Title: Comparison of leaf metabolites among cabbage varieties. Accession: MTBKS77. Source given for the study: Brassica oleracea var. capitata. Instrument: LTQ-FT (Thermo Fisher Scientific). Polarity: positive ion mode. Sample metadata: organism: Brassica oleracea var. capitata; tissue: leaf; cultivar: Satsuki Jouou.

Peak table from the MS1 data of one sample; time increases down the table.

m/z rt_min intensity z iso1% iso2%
249.206 12.59 1.7e4 - - -
505.151 12.62 1.6e4 - - -
235.178 12.68 5.2e4 - - -
612.207 12.68 3.8e4 - - -
610.210 12.68 2.2e4 1 39 -
541.280 12.68 1.5e4 - - -
614.204 12.68 1.4e4 - - -
755.062 12.68 1.1e4 - - -
1146.752 12.73 3.0e4 - - -
391.083 12.80 3.3e4 - - -
294.100 12.80 1.4e4 - - -
810.955 12.80 7.0e3 - - -
645.131 12.83 5.1e4 - - -
266.232 12.83 3.3e4 - - -
323.067 12.83 1.6e4 - - -
381.035 12.83 1.6e4 - - -
266.228 12.83 4.7e3 - - -
469.353 12.86 4.8e4 - - -
236.184 12.86 4.0e4 - - -
324.206 12.86 8.7e3 - - -
224.011 12.86 7.1e3 - - -
540.612 12.90 4.4e4 - - -
224.185 12.90 1.0e4 - - -
143.118 12.90 4.8e3 - - -
796.271 12.93 3.0e4 1 32 60
249.206 12.93 1.7e4 - - -
309.997 12.93 9.4e3 - - -
1102.624 12.93 8.0e3 - - -
781.245 12.98 9.8e3 - - -
798.247 13.01 1.8e4 - - -
551.853 13.01 1.6e4 - - -
796.232 13.01 5.8e3 - - -
811.401 13.05 1.7e4 - - -
1147.756 13.08 2.0e4 1 47 -
223.474 13.08 6.6e3 - - -
391.080 13.12 2.7e4 - - -
408.110 13.12 2.6e4 - - -
391.074 13.12 2.2e4 - - -
538.127 13.15 1.7e4 - - -
274.006 13.15 1.0e4 - - -
640.285 13.15 6.6e3 - - -
308.269 13.15 6.3e3 - - -
378.039 13.20 2.5e4 - - -
818.412 13.23 2.1e4 - - -
268.061 13.23 9.1e3 - - -
811.878 13.23 7.5e3 - - -
249.206 13.26 2.1e4 - - -
612.289 13.30 7.6e3 - - -
143.118 13.30 6.7e3 - - -
381.035 13.33 1.8e4 - - -
309.997 13.33 1.0e4 - - -
236.180 13.33 7.0e3 - - -
224.185 13.36 1.3e4 - - -
324.207 13.36 1.0e4 - - -
540.604 13.36 8.6e3 - - -
224.012 13.36 6.8e3 - - -
198.185 13.41 1.0e4 - - -
493.116 13.44 8.0e3 - - -
252.217 13.47 7.6e3 - - -
249.206 13.51 1.6e4 - - -
173.128 13.51 8.3e3 - - -
811.440 13.51 5.4e3 - - -
1140.654 13.54 1.2e4 - - -
540.594 13.54 5.4e3 - - -
508.148 13.58 4.5e4 - - -
495.113 13.58 1.2e4 - - -
1118.763 13.58 7.1e3 - - -
818.394 13.58 4.8e3 - - -
1101.737 13.58 4.8e3 - - -
540.946 13.63 3.3e4 - - -
381.035 13.63 1.7e4 - - -
195.087 13.63 9.3e3 - - -
274.006 13.63 7.9e3 - - -
609.234 13.63 6.2e3 - - -
470.357 13.66 2.4e4 - - -
469.339 13.66 8.4e3 1 50 -
223.475 13.66 7.7e3 - - -
360.132 13.69 2.5e4 - - -
380.038 13.69 1.0e4 - - -
308.269 13.69 8.7e3 - - -
613.211 13.69 8.1e3 - - -
320.134 13.69 8.0e3 - - -
626.279 13.69 6.3e3 - - -
378.039 13.72 2.5e4 - - -
325.126 13.72 1.3e4 - - -
224.185 13.72 1.3e4 - - -
612.289 13.72 8.3e3 - - -
266.232 13.75 3.5e4 - - -
644.265 13.75 2.4e4 - - -
1139.651 13.75 1.9e4 - - -
726.359 13.75 1.6e4 - - -
391.284 13.75 1.2e4 - - -
541.281 13.75 1.1e4 - - -
328.159 13.75 1.1e4 - - -
811.376 13.78 1.4e4 - - -
811.901 13.78 1.0e4 - - -
223.476 13.78 7.8e3 - - -
294.264 13.81 1.1e4 - - -
328.160 13.86 4.3e4 - - -
381.035 13.86 1.9e4 - - -
818.913 13.86 1.3e4 - - -
1119.645 13.86 8.7e3 - - -
379.038 13.90 4.4e4 - - -
247.129 13.90 2.7e4 - - -
266.228 13.90 6.1e3 - - -
1146.753 13.93 2.8e4 - - -
508.148 13.93 2.7e4 - - -
552.354 13.93 7.8e3 - - -
442.098 13.97 2.4e4 - - -
310.077 13.97 2.2e4 - - -
249.206 13.97 1.6e4 - - -
224.185 13.97 1.1e4 - - -
324.207 13.97 9.1e3 - - -
610.296 14.03 8.8e3 - - -
381.035 14.09 1.9e4 - - -
811.902 14.09 1.3e4 - - -
1118.645 14.09 1.2e4 - - -
611.216 14.09 4.7e3 - - -
834.407 14.12 6.9e3 - - -
382.029 14.15 1.6e4 - - -
294.264 14.15 1.1e4 - - -
540.088 14.15 1.0e4 - - -
542.086 14.15 1.0e4 - - -
1104.705 14.15 7.1e3 - - -
195.087 14.15 5.6e3 - - -
310.077 14.18 4.0e4 - - -
442.098 14.18 3.8e4 - - -
391.284 14.18 9.6e3 - - -
274.006 14.18 6.9e3 - - -
442.086 14.18 6.2e3 - - -
1013.932 14.18 4.7e3 - - -
1119.767 14.18 4.6e3 - - -
380.037 14.22 9.0e3 - - -
207.159 14.22 4.9e3 - - -
320.134 14.25 2.5e4 - - -
337.160 14.25 2.0e4 - - -
320.127 14.25 4.7e3 - - -
365.191 14.30 1.7e4 - - -
610.305 14.30 7.5e3 - - -
198.185 14.34 1.1e4 - - -
1101.736 14.34 6.0e3 - - -
1118.764 14.34 5.2e3 - - -
391.284 14.37 9.9e3 - - -
191.121 14.40 1.7e4 - - -
1121.730 14.40 1.1e4 - - -
274.007 14.40 6.0e3 - - -
337.160 14.44 3.8e4 - - -
163.089 14.44 9.2e3 - - -
812.417 14.44 9.1e3 - - -
380.235 14.47 1.1e4 - - -
541.281 14.47 1.1e4 - - -
499.116 14.47 1.0e4 - - -
1119.650 14.52 7.1e3 - - -
191.121 14.56 3.2e4 - - -
482.074 14.56 1.4e4 - - -
385.097 14.56 1.1e4 - - -
236.184 14.59 4.2e4 - - -
208.115 14.59 2.2e4 - - -
163.090 14.62 2.4e4 - - -
324.206 14.62 1.0e4 - - -
195.087 14.62 9.3e3 - - -
311.140 14.65 5.3e4 - - -
1266.772 14.65 4.8e4 1 63 -
810.398 14.65 4.5e4 1 64 -
311.136 14.65 3.0e4 - - -
381.035 14.65 2.5e4 - - -
381.029 14.65 9.6e3 - - -
647.168 14.68 2.3e4 - - -
1495.812 14.68 2.3e4 - - -
724.227 14.68 2.2e4 - - -
414.285 14.68 1.7e4 - - -
810.938 14.68 1.2e4 - - -
1102.845 14.68 6.4e3 - - -
166.087 14.71 5.1e4 - - -
810.452 14.71 7.2e3 - - -
166.087 14.78 1.2e4 - - -
471.089 14.81 3.3e4 - - -
610.302 14.81 9.7e3 - - -
499.116 14.84 4.3e4 - - -
849.162 14.84 2.2e4 - - -
1073.335 14.84 2.0e4 - - -
560.009 14.84 1.8e4 - - -
316.085 14.84 1.2e4 - - -
324.206 14.84 7.7e3 - - -
810.954 14.84 5.0e3 - - -
482.074 14.87 3.4e4 - - -
294.264 14.87 1.1e4 - - -
466.066 14.87 8.5e3 - - -
429.120 14.90 1.7e4 - - -
382.029 14.90 1.4e4 - - -
834.408 14.95 6.7e3 - - -
810.373 15.02 3.6e4 - - -
426.099 15.02 1.8e4 - - -
818.913 15.02 1.7e4 - - -
309.997 15.02 1.0e4 - - -
469.348 15.02 8.0e3 - - -
540.602 15.02 5.8e3 - - -
469.339 15.02 5.6e3 - - -
381.035 15.05 2.1e4 - - -
541.280 15.05 1.0e4 - - -
1119.769 15.05 4.5e3 - - -
220.117 15.08 4.3e4 - - -
474.117 15.08 1.3e4 - - -
377.046 15.08 9.1e3 - - -
609.234 15.08 5.8e3 - - -
811.918 15.11 2.9e4 - - -
355.081 15.11 2.5e4 - - -
220.114 15.11 1.2e4 - - -
267.235 15.11 7.0e3 - - -
470.356 15.14 2.0e4 - - -
726.359 15.14 8.1e3 - - -
1121.727 15.14 8.0e3 - - -
195.088 15.14 7.1e3 - - -
309.997 15.19 1.1e4 - - -
612.288 15.19 8.4e3 - - -
481.204 15.19 6.7e3 - - -
707.150 15.22 3.2e4 - - -
551.351 15.22 2.4e4 - - -
493.116 15.22 1.6e4 - - -
495.114 15.22 1.4e4 - - -
611.215 15.22 7.9e3 - - -
611.263 15.22 6.1e3 - - -
199.987 15.25 2.5e4 - - -
612.208 15.25 2.0e4 1 24 -
1139.651 15.25 1.7e4 - - -
382.029 15.27 1.5e4 - - -
224.185 15.30 1.5e4 - - -
223.480 15.30 8.4e3 - - -
811.439 15.30 6.1e3 - - -
198.185 15.34 1.1e4 - - -
834.908 15.34 9.0e3 - - -
294.264 15.37 1.1e4 - - -
249.206 15.42 1.8e4 - - -
391.284 15.42 1.1e4 - - -
657.265 15.42 6.2e3 - - -
566.207 15.45 2.2e4 - - -
1121.730 15.45 1.1e4 - - -
579.269 15.45 7.7e3 - - -
207.159 15.45 6.2e3 - - -
540.926 15.45 4.7e3 - - -
551.853 15.49 1.4e4 - - -
1140.654 15.49 1.2e4 - - -
811.918 15.52 3.0e4 - - -
540.946 15.52 2.9e4 - - -
810.436 15.52 1.4e4 - - -
195.087 15.52 7.4e3 - - -
1125.683 15.55 8.9e3 - - -
274.006 15.59 8.5e3 - - -
1118.795 15.59 5.4e3 - - -
625.275 15.64 1.7e4 - - -
324.206 15.64 7.9e3 - - -
1146.753 15.67 2.8e4 - - -
224.185 15.67 1.5e4 - - -
382.029 15.67 1.4e4 - - -
199.029 15.67 5.7e3 - - -
516.243 15.71 3.9e4 - - -
1119.648 15.71 8.6e3 - - -
1104.704 15.74 6.9e3 - - -
834.407 15.81 9.0e3 - - -
143.118 15.81 7.3e3 - - -
252.216 15.81 5.8e3 - - -
376.021 15.81 4.7e3 - - -
610.273 15.86 1.8e4 - - -
641.270 15.86 1.2e4 - - -
324.207 15.86 1.1e4 - - -
309.997 15.86 7.3e3 - - -
274.007 15.86 4.9e3 - - -
256.175 15.97 2.3e4 - - -
380.037 15.97 1.2e4 - - -
223.485 15.97 5.9e3 - - -
392.147 16.00 1.8e4 - - -
382.029 16.00 1.4e4 - - -
342.103 16.09 1.3e4 - - -
224.185 16.13 1.2e4 - - -
812.420 16.13 8.1e3 - - -
392.138 16.13 8.0e3 - - -
469.339 16.13 4.8e3 - - -
532.159 16.16 2.5e4 - - -
294.264 16.16 1.3e4 - - -
540.593 16.16 6.0e3 - - -
239.211 16.16 5.6e3 - - -
1124.680 16.20 2.6e4 - - -
198.185 16.20 9.6e3 - - -
224.185 16.23 1.4e4 - - -
199.029 16.23 6.9e3 - - -
611.264 16.23 6.5e3 - - -
342.175 16.27 3.4e4 - - -
1147.756 16.27 2.3e4 - - -
143.118 16.27 6.7e3 - - -
469.353 16.32 4.1e4 - - -
382.029 16.32 1.7e4 - - -
1123.677 16.35 3.8e4 - - -
224.184 16.39 1.0e4 - - -
811.902 16.39 1.0e4 - - -
266.232 16.42 3.9e4 1 21 -
249.206 16.42 1.5e4 - - -
811.439 16.42 6.7e3 - - -
1119.770 16.42 5.6e3 - - -
1119.649 16.45 8.6e3 - - -
448.190 16.48 1.5e4 - - -
448.180 16.48 1.4e4 - - -
495.114 16.48 1.4e4 - - -
987.461 16.56 2.6e4 2 117 -
372.125 16.56 1.5e4 - - -
294.263 16.56 1.3e4 - - -
372.120 16.56 1.1e4 - - -
640.287 16.56 5.1e3 - - -
963.375 16.59 4.1e4 1 56 -
638.280 16.59 2.2e4 - - -
733.155 16.59 1.7e4 - - -
308.000 16.59 1.1e4 - - -
355.086 16.59 8.1e3 - - -
207.159 16.59 7.2e3 - - -
1102.622 16.59 6.5e3 - - -
709.197 16.62 2.9e4 - - -
1080.319 16.62 1.9e4 - - -
223.485 16.62 1.0e4 - - -
425.066 16.62 9.6e3 - - -
381.035 16.66 1.9e4 - - -
376.042 16.69 3.5e4 - - -
198.185 16.69 1.3e4 - - -
391.282 16.69 7.2e3 - - -
266.232 16.72 4.0e4 - - -
1125.683 16.72 8.8e3 - - -
223.488 16.72 7.2e3 - - -
469.353 16.77 4.1e4 - - -
810.874 16.77 3.3e4 - - -
541.280 16.77 1.6e4 - - -
812.418 16.77 1.0e4 - - -
1120.727 16.81 3.6e4 1 27 -
224.186 16.81 1.7e4 - - -
1139.651 16.81 1.4e4 1 56 -
195.087 16.81 7.8e3 - - -
810.955 16.81 6.4e3 - - -
378.039 16.84 3.5e4 - - -
249.206 16.84 1.5e4 - - -
377.032 16.84 1.2e4 - - -
199.029 16.84 7.4e3 - - -
611.213 16.84 4.8e3 - - -
611.287 16.88 3.4e4 - - -
540.946 16.88 3.3e4 - - -
470.356 16.88 2.1e4 - - -
610.273 16.88 1.4e4 - - -
610.305 16.88 6.5e3 - - -
235.173 16.88 4.9e3 - - -
811.401 16.91 2.2e4 - - -
810.454 16.91 7.9e3 - - -
376.021 16.91 4.7e3 - - -
1146.752 16.94 2.5e4 1 65 -
819.415 16.94 6.9e3 - - -
811.438 16.94 5.0e3 - - -
381.035 16.99 2.2e4 - - -
354.188 16.99 2.1e4 - - -
354.183 16.99 1.7e4 - - -
377.047 17.02 6.2e3 - - -
249.206 17.06 1.8e4 - - -
205.094 17.08 5.3e4 - - -
857.201 17.08 1.4e4 - - -
294.264 17.08 1.2e4 - - -
246.122 17.11 3.7e4 - - -
246.119 17.11 2.3e4 - - -
653.183 17.11 1.6e4 - - -
308.000 17.11 1.3e4 - - -
309.997 17.11 1.1e4 - - -
1118.245 17.14 5.2e4 1 47 -
573.201 17.14 3.7e4 - - -
1101.220 17.14 3.1e4 1 51 -
198.185 17.14 7.7e3 - - -
544.014 17.17 3.8e4 1 26 -
1034.445 17.17 3.5e4 2 91 -
555.053 17.17 2.3e4 - - -
449.075 17.17 1.4e4 - - -
483.135 17.17 7.1e3 - - -
369.094 17.17 6.4e3 - - -
1057.342 17.22 4.9e4 1 57 -
1265.234 17.22 3.5e4 1 72 -
498.169 17.22 3.3e4 - - -
249.206 17.22 2.8e4 - - -
914.103 17.22 2.1e4 1 59 -
834.154 17.22 1.7e4 - - -
897.081 17.22 8.3e3 - - -
142.097 17.22 7.0e3 - - -
466.107 17.25 3.3e4 1 32 49
449.055 17.25 1.7e4 - - -
931.128 17.25 1.6e4 - - -
834.182 17.25 1.6e4 - - -
931.160 17.25 1.4e4 - - -
379.043 17.25 6.9e3 - - -
948.209 17.28 2.0e4 - - -
1074.368 17.28 1.6e4 - - -
1035.448 17.31 2.0e4 - - -
324.207 17.31 1.1e4 - - -
266.232 17.41 3.8e4 - - -
376.021 17.41 5.1e3 - - -
381.035 17.46 2.1e4 - - -
470.357 17.46 1.8e4 - - -
540.927 17.46 5.0e3 - - -
235.173 17.46 4.7e3 - - -
610.304 17.50 6.2e3 - - -
420.150 17.54 1.6e4 - - -
